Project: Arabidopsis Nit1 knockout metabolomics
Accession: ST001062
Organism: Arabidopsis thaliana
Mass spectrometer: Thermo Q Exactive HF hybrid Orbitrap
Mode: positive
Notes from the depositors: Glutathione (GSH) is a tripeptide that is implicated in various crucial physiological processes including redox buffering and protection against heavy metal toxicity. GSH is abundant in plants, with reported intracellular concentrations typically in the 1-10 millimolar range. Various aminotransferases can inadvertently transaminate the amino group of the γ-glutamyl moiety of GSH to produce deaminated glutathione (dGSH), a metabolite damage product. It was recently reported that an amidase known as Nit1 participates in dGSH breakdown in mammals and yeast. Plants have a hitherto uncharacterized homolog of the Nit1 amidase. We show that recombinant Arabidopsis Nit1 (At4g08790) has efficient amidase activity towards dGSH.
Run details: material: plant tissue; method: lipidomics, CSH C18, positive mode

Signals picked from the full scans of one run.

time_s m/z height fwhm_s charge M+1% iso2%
520 681.6348 1.1e6 4 1 53 -
520 670.6358 1.0e6 3 1 44 -
520 675.5888 8.9e5 3 1 39 -
520 626.6242 6.6e5 3 1 53 -
520 721.6278 6.5e5 5 1 51 -
520 846.7196 6.4e5 5 1 50 -
521 792.6125 1.8e6 4 1 63 20
521 439.3942 3.4e6 4 1 35 8
521 421.3835 2.9e6 3 1 33 -
521 739.6016 2.9e6 4 1 52 16
521 1016.8468 2.6e6 4 1 77 27
521 734.6460 2.4e6 3 1 54 15
521 789.5953 1.5e6 5 1 59 -
521 423.3998 7.8e5 4 1 44 -
521 277.2166 7.6e5 5 1 21 -
521 1010.8548 6.8e5 15 - - -
522 750.6311 2.4e6 4 - - -
522 191.1070 2.2e6 3 1 12 -
522 719.6908 1.4e6 4 1 24 -
522 205.1227 8.4e5 4 - - -
522 533.4363 8.4e5 3 1 37 -
522 192.1632 8.0e5 3 2 14 -
522 395.2952 6.6e5 3 - - -
522 776.6313 5.5e5 3 - - -
522 465.3737 6.3e5 3 - - -
523 601.4990 6.4e5 3 1 48 -
523 921.3139 1.9e6 3 1 83 51
523 151.0756 1.7e6 3 - - -
523 295.2273 1.3e6 6 - - -
523 749.6236 9.4e5 6 - - -
523 397.3109 8.0e5 4 1 30 -
523 669.5612 7.1e5 3 1 44 -
523 479.3933 6.8e5 18 1 11 -
523 273.2583 5.7e5 4 - - -
524 920.3128 2.0e6 3 - - -
524 775.6285 2.0e6 4 - - -
524 633.5979 7.7e5 5 1 48 -
524 714.6559 6.6e5 6 - - -
524 772.6140 1.4e6 6 - - -
524 691.6034 6.0e5 4 1 55 -
524 880.6288 7.8e5 4 1 84 23
525 639.5122 1.9e6 3 1 38 -
525 675.5857 1.6e6 3 1 42 17
525 709.5905 6.8e5 3 1 55 -
526 704.6355 1.2e6 5 1 57 14
526 636.6453 4.0e6 4 1 46 11
526 409.3835 1.5e6 5 1 34 -
526 214.1020 1.2e6 9 - - -
526 415.4304 1.2e6 4 1 31 -
526 634.5568 1.1e6 5 1 48 16
527 367.3364 1.7e6 5 1 28 -
527 862.6181 1.1e6 4 1 64 -
527 680.5987 1.1e6 3 1 62 17
527 637.5565 6.5e5 4 1 43 -
527 214.0804 1.4e6 20 - - -
527 214.0744 6.1e5 6 - - -
527 722.7035 5.9e5 3 1 58 -
528 1021.8017 8.8e5 5 1 71 42
528 543.4933 7.9e5 5 1 38 -
528 811.6962 6.5e5 4 - - -
530 141.0006 3.6e6 8 1 11 -
530 263.8199 3.6e6 4 - - -
530 865.6895 3.4e6 4 1 50 -
530 264.0694 3.3e6 4 2 36 -
530 263.5698 3.3e6 4 - - -
530 1083.3114 3.0e6 4 1 78 45
530 1081.3107 2.9e6 4 - - -
530 1055.4030 2.9e6 3 - - -
530 860.7342 2.5e6 4 1 57 25
530 1106.3083 2.2e6 3 - - -
530 263.8289 2.2e6 4 - - -
530 264.3192 2.2e6 4 2 25 -
530 264.0785 2.1e6 4 2 37 -
530 263.5789 2.1e6 4 - - -
530 1105.3111 2.0e6 4 - - -
530 1016.8472 1.9e6 5 1 73 -
530 1057.3995 1.9e6 3 - - -
530 1040.2744 1.7e6 4 1 81 55
530 1124.3775 1.7e6 4 1 102 73
530 264.3284 1.3e6 4 2 21 -
530 1108.3129 1.3e6 4 1 88 -
530 782.6467 1.2e6 6 1 67 -
530 828.7009 1.1e6 4 1 84 -
530 810.6910 9.4e5 3 - - -
530 350.2548 8.7e5 49 - - -
530 722.6667 6.6e5 3 1 62 -
530 492.4053 5.8e5 3 - - -
530 285.0100 5.5e5 2 - - -
530 1055.1659 1.4e6 4 - - -
530 1039.2770 1.2e6 4 - - -
530 304.2099 1.1e6 5 - - -
531 1055.4702 9.6e5 3 1 94 -
531 1062.2932 3.3e6 4 1 32 -
531 1107.3098 2.0e6 4 - - -
532 1082.3136 2.9e6 4 - - -
532 866.7297 1.5e6 5 1 84 24
532 1054.1658 1.4e6 4 - - -
532 1056.1634 1.3e6 4 - - -
532 871.6796 1.0e6 4 1 59 -
532 652.6401 9.7e5 4 1 51 -
532 258.0980 8.6e5 44 - - -
533 219.0479 7.3e5 24 - - -
534 409.3838 7.0e5 4 - - -
534 325.2211 5.6e5 13 - - -
534 713.5859 6.1e5 4 - - -
534 806.6285 2.1e6 4 1 59 20
534 705.6391 2.1e6 9 - - -
534 397.3836 1.9e6 4 1 33 -
534 708.6304 1.7e6 4 1 49 12
534 913.6698 9.3e5 5 1 58 32
534 962.8193 6.7e5 4 1 84 -
534 599.5047 6.1e5 3 - - -
535 920.7719 1.4e6 4 1 62 27
535 919.7516 6.0e5 4 - - -
535 214.1017 1.0e6 4 - - -
537 764.6359 8.9e5 7 - - -
537 141.0006 3.7e6 4 - - -
537 214.0744 6.6e5 13 - - -
538 302.1450 1.8e6 16 - - -
538 706.6427 6.0e5 8 1 14 -
538 704.6356 3.9e6 8 - - -
538 226.9517 7.7e5 16 - - -
538 614.5888 7.0e5 4 1 44 -
540 413.2669 2.2e6 15 1 27 3
540 611.5564 9.0e5 6 1 54 -
540 798.7138 7.5e5 10 1 59 25
540 901.7429 6.3e5 5 1 68 31
540 216.9231 6.1e5 11 - - -
540 896.7880 5.9e5 5 1 67 30
540 744.6670 1.2e6 4 1 57 17
541 214.1009 1.2e6 7 - - -
542 1016.8457 3.3e6 6 1 88 38
542 1021.8006 2.0e6 6 1 79 32
542 209.0812 1.2e6 7 - - -
542 684.6308 7.6e5 4 1 44 -
542 746.0024 5.8e5 3 2 99 -
543 214.0804 1.5e6 12 - - -
543 814.6547 8.2e5 3 1 61 -
543 756.7030 2.7e6 4 1 56 17
543 956.8080 7.1e5 4 1 79 -
544 236.0739 1.1e6 53 - - -
544 144.1750 6.5e5 43 - - -
545 413.3783 6.4e5 4 1 30 -
545 686.6461 2.1e6 4 1 59 -
545 268.3004 1.8e6 3 1 20 -
545 1114.3021 8.5e5 3 1 94 102
546 763.6768 2.1e6 4 - - -
546 688.6614 1.9e6 3 1 53 11
546 747.6082 8.9e5 3 1 50 -
546 191.0706 8.7e5 2 - - -
546 1043.8430 7.1e5 3 1 77 35
546 805.6627 2.2e6 7 1 73 26
546 847.6489 1.2e6 6 1 66 -
546 813.7686 8.7e5 7 - - -
547 367.3366 7.8e5 4 - - -
547 133.1014 6.2e5 5 - - -
547 811.7448 2.6e6 4 - - -
547 273.2581 1.8e6 5 - - -
547 613.5719 1.5e6 4 1 57 -
547 135.1170 1.1e6 5 - - -
547 159.0306 8.7e5 51 - - -
547 559.5241 7.9e5 4 - - -
547 161.1327 7.5e5 4 - - -
547 287.2738 6.7e5 3 - - -
547 261.2581 6.1e5 3 - - -
548 196.1859 5.8e6 4 2 17 -
548 196.4307 5.6e6 4 - - -
548 409.3835 4.7e6 5 1 26 -
548 341.3209 3.9e6 4 1 26 -
548 545.5091 3.7e6 5 1 41 -
548 196.4366 3.7e6 4 - - -
548 327.3050 3.6e6 4 1 30 -
548 477.4464 3.6e6 3 1 33 -
548 149.1328 3.4e6 4 1 12 -
548 217.1954 3.2e6 5 1 17 -
548 395.3679 3.0e6 5 1 34 -
548 381.3522 2.6e6 4 1 37 -
548 449.4149 2.5e6 4 1 37 -
548 191.1796 2.5e6 5 1 13 -
548 599.5560 2.3e6 4 1 51 9
548 421.3836 2.3e6 4 1 28 -
548 259.2425 2.3e6 4 1 14 -
548 812.7581 2.2e6 4 - - -
548 203.1798 2.1e6 4 1 11 -
548 205.1954 1.8e6 5 1 15 -
548 531.4934 1.8e6 4 1 49 -
548 439.3941 1.7e6 4 1 42 -
548 163.1483 1.7e6 4 - - -
548 744.6672 1.6e6 8 1 58 -
548 741.6172 1.5e6 5 1 62 -
548 764.6808 1.4e6 4 - - -
548 231.2110 1.4e6 4 - - -
548 668.6219 1.4e6 4 - - -
548 463.4308 1.4e6 5 1 38 -
548 177.1641 1.3e6 4 - - -
548 271.2425 1.3e6 3 1 14 -
548 517.4777 1.2e6 3 - - -
548 339.3053 1.2e6 4 - - -
548 196.1745 1.2e6 5 - - -
548 353.3209 1.2e6 4 - - -
548 543.4935 1.1e6 4 - - -
548 557.5094 1.0e6 3 - - -
548 758.5450 9.9e5 4 - - -
548 313.2896 9.9e5 4 - - -
548 489.4460 9.7e5 4 1 36 -
548 187.0578 9.7e5 44 - - -
548 407.3681 9.3e5 3 - - -
548 786.6555 9.2e5 4 - - -
548 393.3523 9.2e5 4 - - -
548 137.1327 8.9e5 5 - - -
548 461.4152 8.8e5 3 - - -
548 780.7039 8.1e5 3 - - -
548 299.2739 8.0e5 4 - - -
548 747.6810 7.7e5 3 - - -
548 423.3992 7.5e5 5 1 29 -
548 529.4776 7.3e5 3 1 40 -
548 187.4209 7.2e5 3 - - -
548 435.3993 6.7e5 2 - - -
548 491.4619 6.5e5 4 - - -
548 849.6477 6.0e5 2 - - -
548 147.1171 5.9e5 4 - - -
548 759.4979 5.9e5 4 - - -
548 383.3683 5.9e5 2 - - -
548 189.1640 2.2e6 5 1 16 -
548 667.6187 1.7e6 5 - - -
548 475.4306 1.2e6 4 1 25 -
548 355.3365 1.1e6 5 - - -
548 325.2896 6.9e5 5 - - -
548 736.6613 6.6e5 4 - - -
549 245.2269 1.6e6 5 - - -
549 285.2581 1.3e6 5 - - -
549 257.2267 1.2e6 4 - - -
549 219.2111 6.0e5 5 - - -
549 200.0741 1.1e6 24 - - -
549 188.0551 9.2e5 22 - - -
549 778.7339 7.3e5 4 - - -
549 790.8046 7.3e5 4 - - -
550 994.3316 2.4e6 3 - - -
551 864.6337 3.3e6 3 1 58 24
551 995.3330 2.5e6 3 1 81 47
551 1008.8386 7.0e5 4 1 65 -
551 1038.8872 6.5e5 4 - - -
552 706.6509 5.7e5 4 1 55 -
553 324.2173 1.8e6 5 - - -
553 214.0804 1.4e6 4 - - -
553 209.0811 8.2e5 7 - - -
553 216.9231 6.8e5 4 - - -
553 413.2669 1.7e6 3 1 25 -
553 655.6227 9.8e5 4 1 23 -
553 279.1528 7.9e5 4 - - -
554 788.6768 8.4e5 3 - - -
555 654.6197 2.3e6 4 - - -
555 787.6742 1.0e6 3 - - -
555 125.6992 5.7e6 4 - - -
555 125.5911 3.3e6 3 - - -
555 125.8101 3.2e6 4 - - -
555 125.4802 3.1e6 4 3 36 -
555 125.3690 2.9e6 4 - - -
555 282.5738 2.7e6 4 2 40 -
555 282.3242 2.6e6 4 - - -
555 282.0741 2.4e6 4 - - -
555 1156.3327 2.3e6 4 1 100 82
555 1155.3272 2.0e6 4 - - -
555 282.8236 1.8e6 4 2 30 -
555 1129.1715 1.6e6 3 1 98 68
555 282.5838 1.4e6 4 2 41 -
555 1129.4362 1.4e6 3 1 94 59
555 282.0841 1.4e6 4 - - -
555 1180.3293 1.4e6 4 1 116 92
555 282.3341 1.4e6 4 - - -
555 1114.2932 1.2e6 4 1 94 66
555 1179.3292 1.2e6 4 - - -
555 282.8336 1.0e6 3 2 24 -
555 1129.2008 1.0e6 3 1 105 -
555 1113.2905 9.9e5 3 - - -
555 765.6921 8.4e5 4 - - -
555 126.0321 5.9e5 2 - - -
555 1186.3816 6.8e5 2 - - -
555 1129.5062 6.4e5 3 1 86 -
556 1198.3954 7.9e5 4 1 93 -
557 794.6828 1.0e6 6 1 61 -
557 191.6648 4.7e6 3 2 15 -
557 191.9099 4.0e6 3 - - -
557 787.5809 2.8e6 5 1 70 21
557 151.0756 2.7e6 3 - - -
557 191.9155 2.5e6 3 - - -
557 829.5665 1.4e6 3 1 62 48
557 767.5881 1.3e6 3 - - -
557 814.7430 1.1e6 3 1 27 -
557 353.2482 1.1e6 3 - - -
557 463.3576 1.0e6 2 - - -
557 191.0705 9.6e5 2 - - -
557 599.4835 9.2e5 3 1 28 -
557 667.5467 9.0e5 4 1 49 -
557 793.2451 8.6e5 2 - - -
557 531.4204 8.3e5 4 - - -
557 395.2953 8.3e5 2 - - -
557 680.6262 8.0e5 3 - - -
557 767.5481 7.8e5 3 - - -
557 341.3209 7.8e5 2 - - -
557 273.2580 7.4e5 2 - - -
557 327.3053 7.4e5 3 - - -
557 191.1068 7.1e5 3 - - -
557 716.6701 7.0e5 3 - - -
557 489.3734 6.9e5 3 - - -
557 327.2324 6.5e5 2 - - -
558 304.2074 7.8e5 5 - - -
558 421.3107 7.8e5 3 - - -
558 557.4359 6.7e5 3 - - -
558 395.3682 6.4e5 5 - - -
558 964.8430 1.2e6 4 1 62 -
558 793.6630 6.7e5 3 - - -
559 163.1331 2.0e6 63 - - -
559 144.1749 6.6e5 20 - - -
559 899.7117 5.7e6 4 1 66 22
559 873.6951 2.3e6 3 1 47 18
559 679.6194 1.3e6 4 - - -
560 786.7496 2.9e6 4 1 49 18
560 706.6513 2.6e6 8 - - -
560 543.4938 8.1e5 5 - - -
561 880.7200 1.7e6 4 1 62 -
561 707.6545 1.4e6 7 - - -
564 995.8640 8.7e5 5 - - -
565 214.1058 6.0e5 41 - - -
566 644.5991 9.4e5 5 1 46 9
567 613.5718 7.2e5 4 1 60 16
568 543.4934 6.1e5 5 1 42 -
568 413.2669 3.1e6 10 1 24 5
568 324.2175 2.2e6 12 1 23 -
568 317.1154 5.8e5 10 - - -
568 786.7490 7.8e5 5 1 50 21
568 1189.3238 6.4e5 4 1 84 76
569 160.0760 1.9e6 4 - - -
569 216.9231 7.8e5 34 - - -
570 226.9517 8.2e5 35 - - -
571 209.0812 1.5e6 6 1 12 -
571 994.8604 1.5e6 5 - - -
571 836.7294 1.1e6 3 1 51 13
571 191.0707 1.0e6 8 - - -
571 999.8160 8.7e5 11 1 100 -
571 1024.8702 7.2e5 3 1 59 32
571 964.8501 6.7e5 9 - - -
572 214.1018 1.3e6 20 - - -
572 704.7084 3.8e6 4 1 62 13
572 387.3993 1.0e6 4 1 27 -
572 483.4932 9.5e5 4 1 44 -
572 415.4307 8.4e5 4 1 30 -
572 180.6763 6.8e5 3 - - -
572 688.6061 6.4e5 3 1 52 -
572 889.5496 6.3e5 6 2 136 -
572 896.7891 1.9e6 4 1 62 25
572 743.6482 1.1e6 3 1 62 -
572 679.6192 1.0e6 10 - - -
573 1068.3511 2.3e6 4 - - -
573 1072.3489 8.3e5 4 - - -
573 327.3051 6.0e5 5 1 18 -
574 1069.3518 2.4e6 4 1 91 61
575 1016.8453 5.2e6 4 1 82 33
575 1021.8001 2.3e6 5 1 66 -
575 780.6669 1.1e6 4 1 58 22
575 749.6247 9.1e5 4 1 69 18
575 981.8069 7.9e5 3 1 57 23
575 369.3524 6.2e5 4 1 30 -
575 214.0804 1.6e6 34 - - -
576 772.6979 2.6e6 4 1 52 18
576 477.4464 1.5e6 4 1 38 -
576 676.6043 1.5e6 5 1 51 16
576 381.3522 1.0e6 5 1 41 -
576 777.6531 7.9e5 4 1 56 11
576 1023.8070 6.2e5 5 - - -
577 681.5597 1.2e6 8 1 63 15
577 133.7014 1.0e6 4 3 19 -
578 133.5902 1.2e6 4 3 37 -
578 796.6160 8.9e5 3 1 28 -
578 133.8123 7.7e5 4 - - -
578 896.6764 7.4e5 4 1 58 -
579 817.5943 7.3e5 3 1 51 23
579 413.2669 2.6e6 14 1 23 3
579 812.6392 1.6e6 3 1 68 21
579 795.6124 1.6e6 4 - - -
579 720.7035 1.2e6 3 1 46 -
579 658.6147 1.1e6 4 1 46 -
579 687.6068 6.9e5 4 1 49 -
579 1036.8718 6.9e5 13 - - -
579 613.5713 6.0e5 3 1 35 -
581 875.7117 4.1e6 3 1 62 21
581 901.7273 4.0e6 5 1 62 22
581 994.8604 2.8e6 6 1 74 -
581 611.5565 6.6e5 8 1 54 -
583 964.8502 9.5e5 5 1 59 42
584 999.8160 2.0e6 6 1 72 -
584 704.6357 1.1e6 4 1 49 -
584 996.8674 8.1e5 7 1 29 -
585 709.5912 7.0e5 3 - - -
585 1001.8237 5.8e5 6 - - -
585 812.7290 5.6e5 4 1 60 -
586 367.3365 8.1e5 4 1 34 -
586 141.0007 4.3e6 42 - - -
587 279.1529 9.0e5 6 - - -
588 922.7878 1.1e6 7 1 63 -
